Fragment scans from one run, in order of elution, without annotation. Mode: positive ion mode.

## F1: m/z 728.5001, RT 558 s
81.031[16] 117.092[44]
175.132[19] 186.124[19]
233.176[18] 331.208[21]
389.249[35] 447.296[85]
448.294[16] 505.331[47]
563.378[34] 564.373[15]
621.419[41] 679.468[27]
728.500[999]

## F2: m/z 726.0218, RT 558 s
117.091[530] 118.097[249]
137.109[306] 157.105[904]
175.134[999] 186.124[581]
233.176[240] 313.203[229]
331.211[352] 349.260[286]
371.243[303] 389.254[864]
390.250[229] 447.298[424]
505.329[716] 563.372[673]
621.420[733] 679.456[329]
723.522[335]

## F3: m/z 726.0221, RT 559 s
99.083[498] 117.093[719]
157.105[322] 157.126[269]
175.135[359] 186.125[422]
215.148[315] 233.179[364]
313.199[248] 389.251[885]
445.283[185] 447.295[999]
448.300[380] 505.330[584]
506.350[176] 563.380[639]
621.414[310] 622.432[357]
679.469[297]

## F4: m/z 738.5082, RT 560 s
304.264[432] 305.265[87]
306.279[999] 307.285[212]
308.282[32] 335.256[69]
337.274[192] 338.276[58]
507.419[50]

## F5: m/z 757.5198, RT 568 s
117.093[57] 157.112[41]
184.074[683] 185.076[45]
186.124[65] 304.264[34]
306.281[90] 307.286[33]
337.270[33] 389.254[54]
447.292[51] 448.292[36]
505.333[91] 563.377[42]
621.421[47] 737.516[29]
757.524[999]

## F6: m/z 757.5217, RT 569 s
99.084[12] 117.093[30]
157.104[35] 175.133[47]
184.073[261] 186.128[14]
215.148[18] 233.174[29]
244.168[25] 255.160[12]
284.813[14] 306.274[61]
307.283[18] 313.196[23]
320.261[20] 331.214[14]
337.280[13] 389.253[45]
390.249[17] 447.296[68]
505.335[69] 506.333[18]
563.379[73] 621.420[46]
679.463[26] 680.457[15]
737.501[31] 757.521[999]

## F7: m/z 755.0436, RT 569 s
115.077[125] 117.092[339]
157.106[162] 157.121[262]
175.134[388] 184.074[999]
186.125[154] 233.174[171]
255.159[149] 273.187[107]
302.255[105] 306.277[400]
307.287[165] 320.256[157]
331.213[146] 337.277[136]
389.252[359] 447.296[463]
448.301[132] 505.328[470]
506.338[142] 563.379[512]
564.383[154] 621.420[198]
622.423[142] 679.455[149]
680.460[126] 737.512[181]

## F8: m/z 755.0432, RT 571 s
117.092[924] 157.116[176]
175.134[707] 184.073[786]
186.125[506] 215.145[198]
233.174[431] 273.191[175]
306.281[430] 307.286[278]
313.197[176] 320.261[212]
331.208[310] 337.271[244]
389.251[677] 390.251[223]
447.293[953] 448.303[242]
503.318[281] 505.335[999]
506.334[278] 563.376[629]
564.383[279] 621.418[453]
622.416[315] 679.464[365]
737.511[463] 738.507[173]

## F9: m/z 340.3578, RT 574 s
88.077[112] 338.345[27]
340.357[999]

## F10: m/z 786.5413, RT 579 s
117.093[52] 125.003[29]
157.107[42] 157.121[45]
175.134[46] 184.073[373]
186.127[45] 194.997[35]
215.147[33] 233.172[23]
313.274[24] 389.247[61]
447.294[62] 448.296[36]
505.335[52] 563.376[64]
597.487[43] 621.414[75]
679.463[40] 737.511[51]
784.592[37] 786.542[999]

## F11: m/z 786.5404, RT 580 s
101.096[21] 117.089[56]
125.002[16] 157.103[49]
157.122[37] 175.138[15]
184.074[312] 185.074[17]
186.124[25] 195.003[53]
233.178[28] 244.166[22]
313.199[41] 313.273[17]
389.250[78] 447.292[56]
448.296[16] 505.335[77]
506.340[23] 563.373[57]
564.381[29] 597.484[21]
621.416[65] 679.459[44]
737.494[34] 738.505[28]
784.586[24] 786.543[999]

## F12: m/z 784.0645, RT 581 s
99.081[110] 115.075[95]
117.091[218] 157.123[245]
175.133[208] 176.137[57]
184.074[999] 186.130[112]
197.114[80] 215.144[90]
233.176[127] 331.228[69]
389.251[244] 429.284[51]
447.292[319] 448.295[96]
487.324[78] 505.337[223]
506.337[61] 563.373[233]
598.491[59] 599.499[54]
621.417[163] 622.419[125]
679.463[179] 737.498[163]

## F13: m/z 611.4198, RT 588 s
115.111[47] 611.427[999]

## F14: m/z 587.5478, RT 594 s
586.463[18] 587.549[999]

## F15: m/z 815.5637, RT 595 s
99.082[12] 115.076[14]
117.092[52] 157.105[29]
175.133[42] 186.125[39]
215.144[13] 233.175[20]
255.164[13] 313.199[19]
331.209[18] 389.252[52]
447.293[77] 448.299[14]
505.333[62] 506.337[24]
561.364[13] 563.374[74]
564.387[16] 619.400[14]
621.417[53] 679.460[52]
680.457[17] 737.503[37]
738.508[21] 795.542[24]
796.552[12] 815.563[999]

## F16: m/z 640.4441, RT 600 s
640.447[999]

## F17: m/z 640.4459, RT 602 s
640.445[999]

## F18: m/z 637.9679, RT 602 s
115.113[999] 173.154[951]

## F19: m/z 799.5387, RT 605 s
337.272[33] 519.299[79]
520.286[31] 521.307[57]
799.534[999]

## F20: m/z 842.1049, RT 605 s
99.082[519] 117.091[999]
157.108[411] 175.134[628]
186.124[225] 206.143[212]
215.145[379] 233.175[289]
273.173[254] 291.214[273]
389.255[646] 447.294[777]
505.334[856] 563.381[816]
564.383[321] 621.415[980]
679.472[618] 737.501[570]
738.516[339] 795.545[398]
796.546[270]

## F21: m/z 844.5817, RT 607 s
99.080[17] 117.091[33]
157.104[37] 159.134[9]
175.132[58] 186.123[38]
215.149[22] 233.176[19]
244.167[21] 273.188[26]
302.209[15] 331.208[27]
389.253[56] 447.294[75]
505.332[52] 506.338[18]
563.378[52] 564.378[17]
565.391[10] 621.419[53]
622.425[12] 679.470[39]
680.463[33] 737.500[40]
738.509[32] 795.544[35]
796.550[23] 844.585[999]

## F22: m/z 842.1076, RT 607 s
99.079[280] 117.092[999]
157.105[323] 157.124[384]
175.134[333] 177.118[178]
186.126[389] 215.145[278]
233.175[376] 273.187[325]
313.197[250] 331.211[149]
389.252[471] 429.289[160]
447.291[956] 448.307[165]
503.310[143] 505.332[690]
506.341[164] 563.378[517]
564.400[170] 621.418[736]
622.433[221] 679.467[485]
680.468[157] 737.504[500]
738.501[215] 795.548[482]

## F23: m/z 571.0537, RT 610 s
447.290[43] 563.378[77]
571.056[999]

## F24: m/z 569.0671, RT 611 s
282.276[999] 283.283[591]
310.306[557] 311.313[417]
447.294[689] 505.332[540]
563.369[357]

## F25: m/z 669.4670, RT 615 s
669.388[47] 669.471[999]

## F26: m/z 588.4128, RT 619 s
117.090[396] 215.148[416]
313.203[494] 371.252[479]
389.250[697] 438.289[427]
447.290[999] 448.295[489]
467.305[635] 505.330[708]

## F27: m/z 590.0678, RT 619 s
117.092[26] 313.277[31]
337.269[18] 351.229[29]
365.104[16] 380.243[18]
389.255[58] 438.290[27]
438.782[17] 447.289[43]
448.299[24] 496.334[26]
503.326[16] 505.334[32]
506.340[16] 545.369[19]
563.376[30] 564.389[20]
587.548[45] 588.566[21]
590.069[999]

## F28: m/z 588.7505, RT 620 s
313.200[349] 380.247[552]
389.255[999] 409.274[469]
438.289[518] 447.292[608]
467.820[409] 505.333[856]
563.376[597] 577.170[300]
585.494[289]

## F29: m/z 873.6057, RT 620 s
87.046[18] 115.076[19]
117.091[42] 157.101[38]
157.122[34] 175.134[35]
186.125[42] 215.144[29]
233.175[39] 244.168[32]
389.251[27] 447.293[65]
505.339[53] 533.258[36]
563.373[47] 592.270[20]
593.269[80] 594.278[35]
619.404[21] 621.417[47]
679.459[43] 737.497[66]
738.509[24] 795.554[27]
853.587[27] 871.143[27]
871.574[191] 873.604[999]

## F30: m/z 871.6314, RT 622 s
99.080[262] 115.076[251]
117.091[725] 157.106[498]
175.134[491] 186.126[415]
206.137[199] 233.172[292]
244.167[342] 273.187[238]
331.207[207] 389.253[670]
447.293[504] 505.332[580]
533.252[432] 563.375[739]
564.382[201] 592.265[310]
593.275[999] 594.275[308]
621.419[491] 622.432[242]
679.457[589] 680.472[297]
737.507[489] 738.498[225]
795.546[196] 853.612[264]

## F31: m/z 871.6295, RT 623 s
99.082[276] 115.076[102]
117.092[285] 157.103[321]
157.124[185] 175.134[365]
186.123[298] 215.146[103]
233.177[182] 244.169[96]
371.242[110] 389.253[293]
447.295[329] 448.300[128]
505.334[210] 506.343[154]
533.258[222] 534.259[235]
563.377[314] 592.267[307]
593.215[123] 593.273[999]
594.273[303] 595.281[126]
621.406[267] 679.463[254]
680.462[147] 737.499[358]

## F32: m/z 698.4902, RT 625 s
115.964[59] 173.152[52]
698.490[999]

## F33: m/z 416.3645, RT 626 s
150.068[207] 151.076[999]
152.081[206] 177.092[43]
191.108[147] 416.364[271]

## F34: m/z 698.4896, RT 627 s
119.086[51] 698.489[999]

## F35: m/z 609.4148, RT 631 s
117.093[17] 157.108[18]
175.135[19] 233.167[12]
313.200[12] 371.242[17]
380.245[21] 389.250[48]
400.285[16] 409.273[20]
438.285[10] 447.293[38]
448.296[11] 467.310[25]
467.821[17] 487.319[18]
496.328[14] 503.320[11]
505.334[51] 506.334[25]
561.373[11] 563.370[28]
609.414[999]

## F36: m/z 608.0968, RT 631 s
99.082[241] 115.078[273]
117.093[410] 157.124[281]
175.133[718] 186.129[365]
233.177[402] 313.198[273]
342.216[247] 351.226[336]
371.243[385] 380.243[448]
389.251[916] 409.268[740]
438.292[683] 447.293[999]
448.300[301] 467.306[551]
496.323[488] 496.836[405]
505.339[982] 506.337[410]
525.358[376] 554.378[287]
563.371[574] 564.380[436]
583.393[431] 603.417[253]

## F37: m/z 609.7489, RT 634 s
99.081[8] 117.093[25]
157.106[16] 175.134[12]
186.128[9] 233.173[8]
313.195[9] 351.225[13]
371.245[9] 380.247[20]
380.746[11] 389.250[27]
409.269[22] 409.774[8]
429.280[7] 438.284[26]
447.290[31] 448.295[9]
467.312[21] 467.817[8]
468.311[10] 496.331[16]
505.337[22] 506.337[13]
525.353[8] 563.378[30]
564.374[11] 609.749[999]

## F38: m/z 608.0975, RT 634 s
115.078[156] 117.092[339]
175.133[429] 233.176[266]
273.191[193] 313.198[369]
322.204[253] 331.214[215]
342.224[166] 351.225[316]
371.239[517] 380.249[355]
380.748[173] 389.253[630]
409.265[595] 409.767[215]
438.290[620] 447.293[999]
448.297[250] 467.310[422]
467.811[217] 496.331[412]
503.320[156] 505.333[967]
506.340[212] 525.849[167]
563.374[779] 564.373[275]

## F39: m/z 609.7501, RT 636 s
81.032[8] 117.092[10]
175.133[16] 186.123[9]
233.178[8] 313.200[12]
331.209[11] 351.226[9]
371.244[14] 380.247[16]
389.251[30] 409.269[20]
409.766[9] 438.288[20]
438.793[16] 447.292[44]
448.293[12] 467.310[20]
467.807[7] 496.336[11]
496.832[8] 505.336[41]
554.375[7] 563.378[26]
564.382[8] 609.749[999]

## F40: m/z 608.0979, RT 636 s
117.092[499] 157.106[212]
175.134[372] 186.122[219]
233.174[295] 313.201[671]
331.210[268] 342.222[220]
351.226[344] 351.727[226]
371.239[243] 380.247[464]
389.252[918] 390.256[218]
409.269[571] 409.767[357]
429.285[214] 438.295[468]
438.791[333] 447.294[999]
467.309[608] 467.811[308]
496.327[234] 505.337[547]
525.351[452] 563.379[680]
564.383[336]

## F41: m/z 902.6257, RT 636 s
99.083[44] 117.089[61]
157.126[42] 389.255[53]
563.376[47] 621.423[74]
679.456[65] 902.626[999]

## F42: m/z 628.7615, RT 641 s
117.086[34] 313.193[34]
380.245[37] 389.249[43]
409.267[40] 438.286[50]
447.294[84] 505.332[73]
609.407[43] 621.423[41]
628.761[999]

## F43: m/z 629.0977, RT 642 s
117.092[22] 129.990[17]
186.127[26] 233.180[15]
313.198[23] 351.228[17]
380.253[15] 389.253[41]
409.269[34] 438.291[27]
445.281[17] 447.296[32]
467.305[35] 496.325[18]
496.837[19] 505.335[33]
525.356[16] 563.379[28]
621.400[20] 621.432[24]
629.096[999]

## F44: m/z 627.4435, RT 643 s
117.094[215] 157.123[179]
175.132[270] 351.229[172]
389.254[353] 409.275[279]
409.771[179] 438.284[532]
447.298[286] 467.309[190]
496.332[236] 505.336[560]
563.379[289] 624.034[999]
625.035[263]

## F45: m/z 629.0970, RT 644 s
81.032[11] 117.091[16]
157.123[10] 175.133[11]
186.127[11] 313.193[11]
331.208[14] 351.226[17]
371.243[13] 380.243[24]
389.254[53] 409.268[14]
438.290[21] 447.293[27]
448.294[13] 467.308[22]
467.811[13] 496.331[12]
503.318[9] 505.336[28]
506.341[10] 525.860[12]
554.366[10] 563.379[35]
564.374[19] 621.424[24]
622.420[13] 629.097[999]

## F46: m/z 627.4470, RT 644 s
117.093[349] 157.104[209]
157.127[189] 175.136[250]
186.125[271] 313.198[227]
331.210[199] 342.221[331]
351.224[336] 371.247[240]
380.254[245] 389.250[563]
409.271[581] 409.769[235]
429.282[334] 438.287[392]
438.793[267] 447.291[999]
448.295[222] 467.312[331]
467.814[387] 496.332[310]
505.334[612] 525.352[247]
554.374[184] 563.379[558]
621.417[533] 624.032[622]

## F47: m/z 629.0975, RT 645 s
87.046[9] 117.091[18]
157.105[9] 175.134[8]
186.125[15] 313.197[15]
322.206[11] 331.206[13]
371.238[10] 380.245[16]
380.753[10] 389.250[28]
390.256[14] 409.268[32]
438.290[31] 438.788[19]
447.292[39] 448.299[8]
467.308[16] 487.322[10]
496.333[12] 496.841[12]
505.335[34] 506.342[13]
525.349[9] 563.375[23]
621.420[43] 629.096[999]

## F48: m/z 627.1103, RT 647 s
117.092[390] 157.105[242]
175.134[545] 186.126[205]
313.201[237] 331.208[373]
371.244[232] 380.247[442]
389.251[839] 409.269[812]
409.771[353] 438.289[602]
438.790[222] 447.294[999]
448.294[239] 467.312[565]
467.813[364] 496.328[509]
496.835[237] 505.334[901]
506.344[225] 525.352[289]
554.376[208] 563.378[756]
564.384[226] 621.417[846]
622.417[338] 624.034[404]

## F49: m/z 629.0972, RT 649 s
117.092[16] 157.105[9]
175.133[15] 186.123[13]
233.172[9] 313.200[13]
331.209[12] 371.244[13]
380.246[19] 389.252[28]
409.269[16] 409.770[8]
429.285[10] 438.289[21]
438.788[12] 447.295[30]
467.310[22] 467.812[12]
496.332[14] 496.835[9]
505.334[28] 525.344[9]
554.378[8] 563.375[23]
564.383[7] 621.418[30]
622.421[13] 629.097[999]

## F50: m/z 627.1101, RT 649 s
117.092[554] 157.104[276]
175.134[308] 186.124[225]
233.175[271] 313.199[374]
351.225[336] 371.240[475]
380.247[443] 380.751[305]
389.252[986] 390.255[238]
409.268[937] 409.771[327]
438.288[608] 438.791[290]
447.292[999] 448.292[296]
467.310[660] 467.807[224]
496.332[417] 505.334[676]
525.352[338] 563.379[746]
564.379[217] 621.420[937]
622.421[445] 624.036[333]

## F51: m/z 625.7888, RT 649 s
117.092[352] 157.103[148]
175.133[244] 186.124[201]
313.199[239] 351.228[205]
371.239[146] 380.247[301]
389.251[464] 409.268[456]
409.768[192] 438.288[389]
438.794[176] 447.292[724]
448.296[138] 467.309[307]
467.811[174] 496.328[241]
496.836[159] 505.336[515]
506.338[150] 525.350[191]
563.377[446] 621.420[448]
622.030[599] 622.423[167]
623.031[999] 624.031[194]

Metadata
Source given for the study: food metagenome
Acquired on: maXis
Preparation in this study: Foods extracted in ethanol; C18 reversed-phase UHPLC on a Bruker maXis Impact, positive polarity LC-MS/MS.
Material: food
Extract: ethanol
Dose: 10x dilution
Method: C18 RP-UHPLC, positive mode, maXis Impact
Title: FOOD Project - Plate 1
Keywords: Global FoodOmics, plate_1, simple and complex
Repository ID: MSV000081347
